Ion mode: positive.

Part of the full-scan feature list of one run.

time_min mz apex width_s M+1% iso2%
1.49 335.945 3.5e1 4 - -
1.49 143.033 3.4e1 5 - -
1.49 406.154 3.4e1 3 - -
1.49 291.955 2.9e1 4 - -
1.49 277.030 1.1e1 6 - -
1.49 514.126 9.1e0 5 - -
1.50 673.181 3.9e1 5 - -
1.50 230.996 2.7e1 3 - -
1.50 147.030 2.3e1 5 - -
1.50 366.998 1.2e1 2 - -
1.51 111.008 4.8e1 4 - -
1.51 144.064 1.8e1 3 - -
1.51 381.083 1.7e1 5 - -
1.51 148.061 1.4e1 9 - -
1.51 289.980 1.6e1 4 - -
1.52 348.072 3.3e1 9 - -
1.52 114.971 1.2e1 4 - -
1.52 247.042 1.1e1 7 - -
1.52 323.080 1.1e1 7 - -
1.53 229.153 4.9e1 4 - -
1.56 166.071 1.3e1 6 - -
1.57 128.954 2.8e1 9 - -
1.57 256.128 2.3e1 6 - -
1.58 158.962 4.6e1 6 - -
1.60 130.051 3.7e1 6 11 -
1.62 117.938 1.3e1 4 - -
1.66 121.065 1.0e1 4 - -
1.69 182.080 1.9e1 9 - -
1.69 121.068 1.6e1 6 - -
1.69 139.009 1.4e1 4 - -
1.69 229.155 1.1e1 6 - -
1.69 118.943 9.1e0 10 - -
1.70 117.934 1.4e1 7 - -
1.70 644.189 1.1e1 3 - -
1.71 147.046 1.0e1 5 - -
1.72 143.959 2.3e1 6 - -
1.74 139.016 1.0e1 2 - -
1.77 104.108 1.1e1 7 - -
1.78 117.938 2.1e1 5 - -
1.80 139.017 1.0e1 7 - -
1.81 142.964 9.1e0 5 - -
1.82 322.592 3.6e1 5 - -
1.83 186.962 1.8e1 11 - -
1.83 696.098 1.2e1 3 - -
1.83 157.030 9.1e0 5 - -
1.85 514.113 1.3e1 4 - -
1.86 186.955 1.8e1 3 - -
1.87 143.960 1.1e1 6 - -
1.87 145.016 9.1e0 4 - -
1.89 666.073 3.7e1 3 - -
1.89 298.565 2.8e1 4 32 -
1.89 360.999 2.3e1 3 - -
1.89 667.086 2.1e1 4 - -
1.89 275.567 2.1e1 3 - -
1.89 213.129 1.5e1 5 - -
1.89 612.058 1.3e1 4 - -
1.89 538.130 3.3e1 4 - -
1.89 130.050 3.2e1 13 - -
1.89 269.569 1.2e1 3 - -
1.90 259.043 4.3e1 5 - -
1.90 217.949 3.3e1 5 - -
1.90 219.135 2.5e1 3 - -
1.90 215.983 1.1e1 5 - -
1.90 381.085 9.1e0 11 - -
1.92 113.965 5.0e1 20 - -
1.92 111.026 1.6e1 4 - -
1.93 128.954 3.8e1 23 - -
1.93 159.033 1.1e1 7 - -
1.94 189.124 2.6e1 2 - -
1.94 143.120 1.0e1 4 - -
1.94 169.016 1.8e1 5 - -
1.94 636.081 9.1e0 4 - -
1.95 139.029 9.1e0 7 - -
1.97 133.108 2.8e1 3 - -
1.97 357.215 1.6e1 4 - -
1.98 260.156 3.5e1 4 - -
2.00 241.159 3.9e1 9 - -
2.01 186.962 2.1e1 12 - -
2.01 145.931 1.2e1 4 - -
2.05 116.067 1.9e1 6 - -
2.07 186.075 1.2e1 5 - -
2.10 268.108 5.1e1 3 - -
2.10 182.966 1.3e1 2 - -
2.10 111.025 1.2e1 8 - -
2.10 139.025 1.1e1 5 - -
2.10 159.965 9.1e0 5 - -
2.11 260.164 9.3e0 3 - -
2.11 111.979 1.0e1 5 - -
2.12 241.157 1.8e1 7 - -
2.12 201.123 1.1e1 2 - -
2.13 132.103 2.1e1 3 - -
2.15 114.971 1.4e1 5 - -
2.17 186.961 2.4e1 4 - -
2.17 123.047 1.0e1 3 - -
2.18 115.963 1.1e1 4 - -
2.21 568.139 2.2e1 3 - -
2.22 114.968 1.6e1 9 - -
2.24 117.937 1.1e1 2 - -
2.27 275.113 4.7e1 5 - -
2.28 160.077 1.1e1 2 - -
2.31 111.987 9.1e0 5 - -
2.32 111.023 2.1e1 4 - -
2.34 112.958 1.2e1 13 - -
2.34 286.137 1.2e1 3 - -
2.34 243.048 9.1e0 4 - -
2.38 114.976 1.1e1 2 - -
2.40 217.156 3.6e1 2 - -
2.43 305.123 4.8e1 3 - -
2.43 139.024 1.0e1 7 - -
2.43 159.964 1.0e1 12 - -
2.43 111.981 9.1e0 4 - -
2.44 186.960 2.9e1 12 - -
2.44 112.958 1.6e1 4 - -
2.44 114.970 1.2e1 3 - -
2.47 145.932 1.5e1 5 - -
2.47 158.002 1.0e1 14 - -
2.50 286.176 1.8e1 4 - -
2.52 279.098 2.3e1 3 - -
2.52 115.964 1.3e1 6 - -
2.54 376.167 1.0e1 5 - -
2.55 149.061 3.1e1 3 - -
2.56 131.052 4.4e1 3 - -
2.57 188.041 2.1e1 4 - -
2.57 331.195 1.0e1 3 - -
2.60 311.126 3.4e1 2 - -
2.60 137.061 1.8e1 4 - -
2.62 112.958 1.2e1 9 - -
2.63 332.182 1.7e1 3 - -
2.65 169.977 1.2e1 2 - -
2.65 156.970 1.1e1 4 - -
2.66 114.971 1.0e1 11 - -
2.66 382.173 1.4e1 2 - -
2.67 281.149 4.4e1 3 - -
2.67 186.961 3.1e1 8 - -
2.67 100.507 9.1e0 3 - -
2.68 165.055 1.7e1 3 - -
2.69 114.975 1.4e1 4 - -
2.70 112.016 1.1e1 11 - -
2.70 139.023 9.1e0 15 - -
2.71 308.091 2.7e1 4 - -
2.73 201.127 1.6e1 3 - -
2.74 115.969 1.3e1 8 - -
2.74 112.963 1.0e1 5 - -
2.76 145.927 1.1e1 3 - -
2.80 243.137 1.7e1 4 - -
2.81 112.958 1.4e1 4 - -
2.83 111.985 1.3e1 6 - -
2.84 186.958 3.0e1 3 - -
2.86 156.968 9.1e0 11 - -
2.87 132.103 1.9e1 2 - -
2.88 112.963 1.2e1 4 - -
2.88 143.118 1.2e1 3 - -
2.88 114.971 1.8e1 13 - -
2.88 159.969 1.0e1 3 - -
2.89 145.933 1.6e1 11 - -
2.89 115.967 1.2e1 2 - -
2.90 231.173 3.6e1 2 - -
2.90 235.140 2.7e1 3 - -
2.90 112.018 1.4e1 18 - -
2.93 186.959 3.3e1 24 - -
2.93 320.145 1.6e1 3 - -
2.97 300.192 1.0e1 2 - -
2.98 117.935 9.1e0 7 - -
2.98 235.062 1.4e1 4 - -
2.98 115.967 1.3e1 5 - -
2.98 158.003 1.1e1 5 - -
3.01 159.965 1.0e1 2 - -
3.04 100.508 1.0e1 5 - -
3.08 115.963 1.9e1 5 - -
3.09 253.120 4.2e1 3 - -
3.09 115.967 1.3e1 6 - -
3.10 231.169 4.4e1 4 - -
3.10 229.156 4.3e1 8 - -
3.10 156.974 9.9e0 7 - -
3.10 171.992 9.1e0 5 - -
3.12 145.933 1.6e1 5 - -
3.16 116.071 9.1e0 9 - -
3.19 169.973 1.2e1 5 - -
3.19 110.014 1.0e1 5 - -
3.20 159.091 1.3e1 2 - -
3.20 237.088 1.1e1 2 - -
3.20 111.983 2.8e1 9 - -
3.20 413.140 1.0e1 3 - -
3.22 307.171 4.3e1 5 - -
3.24 159.965 1.1e1 8 - -
3.25 787.201 2.8e1 4 - -
3.25 267.137 2.8e1 3 - -
3.25 112.957 1.5e1 4 - -
3.25 166.094 1.3e1 4 - -
3.27 145.930 1.2e1 3 - -
3.28 332.191 1.3e1 4 - -
3.29 128.952 5.2e1 78 - -
3.29 111.018 2.7e1 4 - -
3.30 186.954 3.1e1 3 - -
3.31 359.231 4.1e1 2 - -
3.31 139.021 1.2e1 4 - -
3.31 277.118 1.9e1 3 - -
3.31 139.026 1.0e1 4 - -
3.32 112.014 1.0e1 2 - -
3.35 145.935 1.3e1 6 - -
